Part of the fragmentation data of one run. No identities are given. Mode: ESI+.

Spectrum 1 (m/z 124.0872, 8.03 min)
Peak m/z	Relative
105.073	10.77
106.075	9.26
124.087	100.00

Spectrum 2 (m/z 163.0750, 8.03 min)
Peak m/z	Relative
78.104	4.71
105.033	29.13
163.073	100.00

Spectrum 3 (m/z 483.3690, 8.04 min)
Peak m/z	Relative
123.082	6.07
155.118	6.07
171.105	6.44
209.116	7.98
210.116	6.16
227.131	9.25
229.146	100.00
230.137	9.43
230.153	10.25
269.247	8.25
293.210	7.34
295.261	70.07
296.270	18.59
314.289	7.89
376.332	6.62
465.358	52.83
466.317	8.07
466.350	9.16

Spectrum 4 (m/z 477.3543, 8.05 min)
Peak m/z	Relative
121.066	3.47
137.079	3.54
139.114	6.17
194.127	4.50
207.096	3.34
224.169	3.47
227.159	5.72
233.012	3.41
247.176	4.44
263.166	3.41
266.254	3.73
267.158	3.54
277.211	5.66
307.185	3.28
395.299	4.05
441.391	3.34
475.332	12.41
477.351	100.00

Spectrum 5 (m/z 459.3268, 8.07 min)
Peak m/z	Relative
149.094	3.49
153.088	2.87
155.106	2.76
210.182	2.65
211.190	4.17
229.129	2.87
251.134	3.04
278.217	4.17
285.218	3.94
295.205	4.84
297.195	2.76
340.261	5.12
422.336	2.93
439.376	2.65
440.349	3.15
441.337	3.60
457.424	3.49
459.323	100.00

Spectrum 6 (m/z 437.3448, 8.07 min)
Peak m/z	Relative
99.079	10.71
143.111	8.35
148.057	8.03
157.125	61.87
158.109	7.71
173.086	5.57
185.155	9.74
187.143	7.17
209.111	11.24
243.215	5.57
267.218	10.17
321.274	18.52
336.349	6.10
337.251	9.85
417.321	7.17
421.352	8.03
435.317	9.53
437.343	100.00

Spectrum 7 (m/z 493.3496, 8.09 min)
Peak m/z	Relative
182.032	4.24
195.059	4.85
213.154	7.64
214.042	4.30
251.124	8.34
256.091	4.35
270.108	5.55
295.232	4.50
307.195	5.29
337.268	7.39
363.216	56.74
364.200	6.24
364.224	5.65
378.233	4.45
475.329	6.45
491.338	11.94
491.383	6.04
493.349	100.00

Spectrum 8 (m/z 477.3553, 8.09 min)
Peak m/z	Relative
95.090	1.76
111.092	1.28
157.126	1.70
163.111	1.76
173.135	3.04
195.120	1.79
261.102	1.33
267.155	1.87
269.132	1.45
335.189	1.36
335.257	1.28
429.242	1.50
439.228	1.25
460.280	1.42
460.409	1.45
474.352	2.75
475.329	5.34
477.357	100.00

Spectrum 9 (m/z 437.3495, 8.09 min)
Peak m/z	Relative
95.082	5.59
100.083	5.59
133.099	5.78
141.124	5.59
157.056	6.82
157.082	5.78
157.123	100.00
158.126	12.40
168.188	5.21
177.125	4.64
185.153	4.93
191.118	7.20
213.117	6.82
245.231	6.63
263.246	6.06
298.244	4.64
322.270	5.78
419.325	6.54

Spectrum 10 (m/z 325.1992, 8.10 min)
Peak m/z	Relative
149.140	12.17
171.118	12.89
171.134	15.27
173.092	17.66
207.124	10.02
212.060	10.50
215.123	15.75
219.178	11.46
223.252	7.87
227.203	8.59
248.201	8.83
265.259	8.83
266.251	14.56
283.262	25.05
284.273	11.22
293.701	8.11
309.198	10.74
325.200	100.00

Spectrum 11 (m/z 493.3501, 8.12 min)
Peak m/z	Relative
172.129	7.88
199.080	8.28
213.082	8.68
213.148	11.08
265.255	12.55
308.224	10.28
362.221	8.95
363.127	8.28
363.216	63.43
364.220	16.42
377.234	15.89
459.341	10.55
475.335	9.88
475.355	11.35
490.377	19.09
491.298	8.68
491.372	11.88
493.355	100.00

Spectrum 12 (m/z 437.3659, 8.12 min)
Peak m/z	Relative
99.078	11.46
109.075	11.98
133.063	15.62
154.123	17.71
155.094	12.50
157.121	100.00
165.158	15.10
197.132	14.06
213.123	12.50
233.225	16.66
250.235	15.37
263.236	11.98
293.195	11.20
313.188	14.59
325.283	14.32
337.114	13.81
337.291	15.37
435.310	14.59

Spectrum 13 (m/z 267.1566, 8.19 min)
Peak m/z	Relative
86.107	10.22
95.085	9.12
97.093	8.96
111.118	10.85
167.095	8.02
169.039	11.16
175.091	7.23
193.201	11.79
215.177	11.48
227.094	6.92
238.205	12.11
239.182	9.91
248.211	7.07
250.165	8.33
250.186	10.69
251.165	7.86
267.155	100.00

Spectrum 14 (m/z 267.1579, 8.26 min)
Peak m/z	Relative
85.100	11.11
108.091	7.64
141.086	10.07
157.108	9.38
209.116	7.64
215.169	6.25
231.141	9.89
257.131	3.12
267.155	100.00

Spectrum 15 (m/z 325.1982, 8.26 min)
Peak m/z	Relative
97.104	7.00
105.068	6.89
135.122	6.77
181.146	6.22
187.148	4.67
213.183	2.89
228.185	4.11
256.261	5.44
257.249	5.67
277.217	6.77
284.249	4.22
289.210	6.56
290.195	2.00
306.209	5.89
306.249	6.67
307.241	6.22
323.195	5.11
325.199	100.00

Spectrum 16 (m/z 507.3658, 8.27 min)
Peak m/z	Relative
167.140	33.35
170.087	31.86
213.142	46.29
229.141	35.33
235.116	81.15
235.142	56.73
249.157	48.29
253.148	41.30
277.193	52.26
279.229	47.27
295.256	47.27
337.262	37.81
361.261	38.32
413.298	37.34
489.325	41.30
491.373	58.22
504.379	100.00
505.353	97.02

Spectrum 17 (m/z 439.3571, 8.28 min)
Peak m/z	Relative
97.094	61.65
137.130	54.99
149.129	44.17
158.118	55.85
177.115	39.15
213.145	50.83
247.194	52.50
251.176	45.01
259.156	49.17
263.176	40.82
265.152	53.33
279.965	59.99
287.236	100.00
295.234	99.14
335.321	41.68
375.236	48.34
421.338	54.99
437.287	44.17

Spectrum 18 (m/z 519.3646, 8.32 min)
Peak m/z	Relative
95.039	5.19
95.091	6.22
213.155	3.88
225.137	4.83
225.193	3.73
229.145	4.75
239.236	6.22
263.225	4.75
281.149	4.32
293.158	3.80
294.197	3.80
295.280	4.75
482.408	4.17
499.424	4.75
517.260	4.75
517.340	7.82
517.403	5.63
519.367	100.00

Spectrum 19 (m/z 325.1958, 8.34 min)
Peak m/z	Relative
95.076	17.87
153.114	11.41
154.126	13.89
155.181	12.66
189.110	11.41
254.868	8.94
265.255	6.95
266.228	9.92
269.249	10.67
281.110	9.43
283.247	12.16
283.266	17.61
291.206	9.43
305.247	9.43
322.297	5.71
323.234	7.20
323.292	48.39
325.198	100.00

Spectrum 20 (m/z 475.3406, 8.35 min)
Peak m/z	Relative
119.063	4.99
166.121	5.67
175.115	4.31
183.054	5.55
193.117	11.68
195.096	5.44
207.179	5.22
211.079	4.76
265.138	5.33
267.167	5.33
275.205	6.23
297.284	4.31
317.190	5.10
319.211	6.23
456.369	3.74
473.329	7.71
473.402	4.53
475.338	100.00

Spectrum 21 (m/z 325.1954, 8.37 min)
Peak m/z	Relative
76.059	58.32
111.106	83.30
115.071	84.72
125.093	77.76
157.128	100.00
165.119	58.32
167.146	76.40
172.117	83.30
177.100	59.71
222.082	69.44
240.192	91.68
247.222	68.02
265.247	61.12
267.110	61.12
267.249	68.02
306.259	59.71
323.262	79.17
323.282	81.95

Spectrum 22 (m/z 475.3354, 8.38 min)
Peak m/z	Relative
109.021	8.80
157.116	8.24
179.144	10.19
192.106	4.61
199.112	7.12
211.088	7.82
212.141	6.01
261.144	8.10
261.174	5.45
263.110	6.56
289.173	5.59
307.242	7.68
333.242	4.19
359.234	10.19
359.264	5.45
360.265	4.33
439.253	5.73
475.339	100.00

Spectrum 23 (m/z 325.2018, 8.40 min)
Peak m/z	Relative
180.180	86.46
207.098	86.46
247.192	88.15
265.260	81.32
271.158	25.42
323.181	35.58
323.261	67.78
323.296	100.00

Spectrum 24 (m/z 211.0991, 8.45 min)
Peak m/z	Relative
91.049	22.39
105.034	45.56
106.021	16.80
123.116	4.83
149.009	10.94
149.058	100.00
165.121	7.12
175.099	11.96
193.104	12.21

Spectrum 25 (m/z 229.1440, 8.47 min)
Peak m/z	Relative
97.102	25.51
148.083	16.81
158.084	13.92
158.147	17.97
193.155	12.18
200.195	13.92
211.100	11.02
229.142	100.00

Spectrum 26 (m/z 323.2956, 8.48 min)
Peak m/z	Relative
105.070	19.91
121.101	26.68
123.121	21.19
131.081	20.76
133.079	19.49
223.200	14.83
240.169	19.91
265.251	8.47
305.239	4.66
321.248	16.94
323.295	100.00

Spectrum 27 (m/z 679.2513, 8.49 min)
Peak m/z	Relative
337.105	48.66
338.108	7.91
339.103	5.52
365.075	9.72
365.136	100.00
366.142	23.55
367.128	5.97
676.471	9.55
676.543	4.24

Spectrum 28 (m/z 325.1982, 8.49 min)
Peak m/z	Relative
173.118	6.47
179.909	3.81
191.114	6.47
213.133	5.80
256.268	6.63
265.248	16.25
278.196	9.12
284.252	7.30
308.265	9.29
309.250	8.62
322.140	3.81
323.215	3.98
323.242	5.64
323.294	31.67
325.200	100.00

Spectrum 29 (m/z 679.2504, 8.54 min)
Peak m/z	Relative
337.107	54.69
338.102	5.32
365.136	100.00
366.140	19.87
675.523	4.53
677.458	8.98

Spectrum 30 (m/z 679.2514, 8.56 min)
Peak m/z	Relative
337.103	40.48
338.100	10.56
365.134	100.00
366.136	23.24
677.461	5.43

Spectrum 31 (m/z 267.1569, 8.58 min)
Peak m/z	Relative
97.106	74.98
175.128	84.99
193.083	45.00
202.037	100.00
211.131	43.72
249.152	61.24

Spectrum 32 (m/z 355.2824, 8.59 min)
Peak m/z	Relative
116.073	11.55
214.151	7.84
219.213	7.63
223.058	8.45
228.172	10.72
238.188	7.63
269.161	9.07
279.201	9.90
317.215	8.04
353.127	9.07
353.181	9.28
353.269	23.71
355.278	100.00

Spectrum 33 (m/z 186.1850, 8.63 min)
Peak m/z	Relative
116.108	19.51
144.133	15.38
186.181	100.00

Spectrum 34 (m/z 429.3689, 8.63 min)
Peak m/z	Relative
111.100	4.69
130.044	6.00
175.114	9.47
191.108	4.31
193.116	5.91
197.135	6.00
200.118	5.15
205.186	4.59
228.199	4.31
244.180	5.06
245.235	5.72
275.999	6.28
311.783	4.31
353.321	4.31
369.217	7.12
411.367	7.03
427.298	5.81
429.366	100.00

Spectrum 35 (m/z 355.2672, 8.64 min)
Peak m/z	Relative
100.115	50.00
121.100	54.92
151.085	47.54
168.147	21.31
181.085	62.30
196.130	55.74
222.053	23.77
270.277	30.33
279.236	21.31
295.121	37.70
310.328	37.70
313.304	27.87
321.145	27.87
335.221	19.67
335.260	27.87
353.191	27.05
353.243	23.77
353.350	100.00

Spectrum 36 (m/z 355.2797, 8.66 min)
Peak m/z	Relative
149.122	9.17
156.178	9.17
175.142	8.67
191.088	5.17
222.044	8.00
278.227	2.00
284.289	7.50
297.238	7.33
315.942	1.83
353.100	6.00
353.251	7.33
353.280	16.33
355.284	100.00

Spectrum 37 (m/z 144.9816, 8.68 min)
Peak m/z	Relative
121.968	100.00
122.075	4.35
144.978	67.53

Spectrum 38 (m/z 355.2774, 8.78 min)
Peak m/z	Relative
96.090	7.04
99.074	6.03
109.108	7.54
155.102	15.58
168.137	9.55
181.089	10.72
194.187	5.53
226.920	2.85
227.174	9.38
277.203	7.20
284.262	8.54
335.258	8.04
336.269	10.05
338.159	6.87
353.259	7.70
353.329	6.20
355.280	100.00

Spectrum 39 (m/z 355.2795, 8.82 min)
Peak m/z	Relative
228.232	56.32
279.199	40.85
285.292	54.92
294.252	60.55
297.209	100.00
337.278	28.16
353.166	57.75

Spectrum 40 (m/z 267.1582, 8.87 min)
Peak m/z	Relative
111.085	6.39
133.081	8.61
169.126	3.65
195.122	9.52
221.139	3.91
249.110	4.95
249.154	11.47
265.130	5.47
267.156	100.00

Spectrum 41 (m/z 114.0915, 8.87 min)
Peak m/z	Relative
96.074	9.64
114.092	100.00

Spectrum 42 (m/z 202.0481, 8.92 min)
Peak m/z	Relative
95.086	100.00
159.097	80.00
184.167	100.00

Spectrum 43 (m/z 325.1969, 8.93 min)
Peak m/z	Relative
149.125	4.94
155.087	9.09
156.982	4.49
211.053	5.28
277.210	5.95
306.225	5.05
322.216	2.69
323.184	5.95
323.275	5.39
325.200	100.00

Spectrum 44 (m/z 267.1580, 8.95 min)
Peak m/z	Relative
124.046	4.00
129.051	5.24
136.997	2.40
211.108	4.00
249.147	4.97
251.194	4.44
265.144	3.38
267.156	100.00

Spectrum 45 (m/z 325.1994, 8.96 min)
Peak m/z	Relative
119.089	7.09
133.101	8.00
137.002	6.91
159.118	7.09
161.123	2.73
247.125	6.91
247.215	4.91
256.248	7.82
277.176	2.73
284.275	6.00
291.165	9.82
307.232	11.09
309.094	6.73
309.232	12.37
323.248	6.18
323.289	22.36
325.199	100.00

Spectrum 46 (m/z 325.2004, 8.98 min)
Peak m/z	Relative
148.112	4.36
170.017	4.99
183.088	2.87
213.186	2.74
244.282	2.99
247.256	6.61
249.152	4.36
256.244	4.61
293.179	4.49
306.125	3.12
323.157	11.85
325.198	100.00

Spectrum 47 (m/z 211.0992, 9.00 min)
Peak m/z	Relative
85.103	11.80
105.036	63.28
114.089	14.21
125.996	15.82
149.023	12.07
149.060	100.00
149.128	16.09
150.059	22.79
151.037	4.56
193.095	12.87
193.125	30.30

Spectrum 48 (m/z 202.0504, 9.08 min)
Peak m/z	Relative
183.028	15.82
202.048	100.00

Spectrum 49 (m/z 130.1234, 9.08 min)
Peak m/z	Relative
130.122	100.00
130.160	20.84

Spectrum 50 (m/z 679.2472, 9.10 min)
Peak m/z	Relative
337.104	60.45
338.107	13.57
365.135	100.00
366.140	18.84
367.142	4.74

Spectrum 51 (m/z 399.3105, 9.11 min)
Peak m/z	Relative
99.118	17.33
163.079	15.11
166.050	11.33
213.148	12.89
228.154	12.00
261.122	16.66
289.175	11.33
299.163	11.55
307.267	13.11
397.233	9.33
397.258	11.33
397.334	4.89
399.309	100.00

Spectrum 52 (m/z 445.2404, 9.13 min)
Peak m/z	Relative
121.099	17.76
185.147	11.18
193.106	20.40
233.078	26.64
259.030	10.53
260.034	11.18
272.180	11.18
283.202	17.10
301.217	16.77
315.101	11.18
389.170	20.73
400.076	6.25
443.195	12.50
443.305	12.50
443.338	100.00

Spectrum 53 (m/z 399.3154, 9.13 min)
Peak m/z	Relative
159.122	10.96
163.075	13.43
190.098	13.70
199.081	13.70
227.150	3.56
311.264	9.31
338.115	9.31
397.295	18.08
397.340	15.34
397.409	11.23
399.311	100.00

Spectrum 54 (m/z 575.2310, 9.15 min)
Peak m/z	Relative
99.085	10.68
115.068	9.69
117.088	8.96
175.122	14.36
233.090	14.48
241.211	11.04
247.240	8.96
261.110	57.67
291.195	14.11
319.223	11.66
337.108	100.00
338.113	17.42
365.088	10.19
365.140	48.58
366.142	27.73
461.306	10.43
573.349	13.99
573.447	57.42

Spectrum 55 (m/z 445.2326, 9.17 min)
Peak m/z	Relative
95.086	15.54
175.153	27.32
183.155	32.78
233.058	21.85
233.085	34.88
235.081	16.39
241.022	20.59
259.030	30.25
302.213	16.39
315.100	41.60
316.082	24.79
317.185	29.83
343.166	16.39
345.208	13.02
372.148	15.12
400.033	23.95
443.265	35.30
443.328	100.00

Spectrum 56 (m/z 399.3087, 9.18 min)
Peak m/z	Relative
167.836	14.75
187.004	31.97
199.051	33.61
199.130	100.00
299.152	33.61
337.077	54.11
337.107	14.75
382.287	34.42
397.340	40.97

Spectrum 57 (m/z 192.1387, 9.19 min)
Peak m/z	Relative
96.034	4.62
105.061	42.02
122.097	29.42
133.102	24.37
192.141	100.00

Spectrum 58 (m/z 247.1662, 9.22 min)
Peak m/z	Relative
124.088	100.00
173.084	19.08
208.068	15.70
211.098	13.23
247.166	11.69

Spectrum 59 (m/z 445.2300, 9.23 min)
Peak m/z	Relative
113.138	13.40
149.025	9.11
177.027	6.43
233.081	36.99
243.121	12.34
315.080	11.80
315.107	9.65
318.214	13.94
318.832	3.49
371.166	10.72
389.143	17.43
389.180	9.92
390.691	12.87
443.239	9.11
443.331	63.28
445.226	100.00

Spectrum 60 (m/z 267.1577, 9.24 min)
Peak m/z	Relative
167.104	5.34
209.131	3.71
214.115	3.38
228.213	5.02
231.087	5.56
233.199	5.78
249.152	14.94
250.138	8.18
251.162	5.23
251.188	4.36
265.136	2.40
267.154	100.00

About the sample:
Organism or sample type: Homo sapiens
Acquired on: maXis
Sample: clinical group: deceased; method: reverse phase C18, positive ESI, maXis II; extract: 80% methanol; material: skin swab; treatment: decomposition of donor body outdoors
Title: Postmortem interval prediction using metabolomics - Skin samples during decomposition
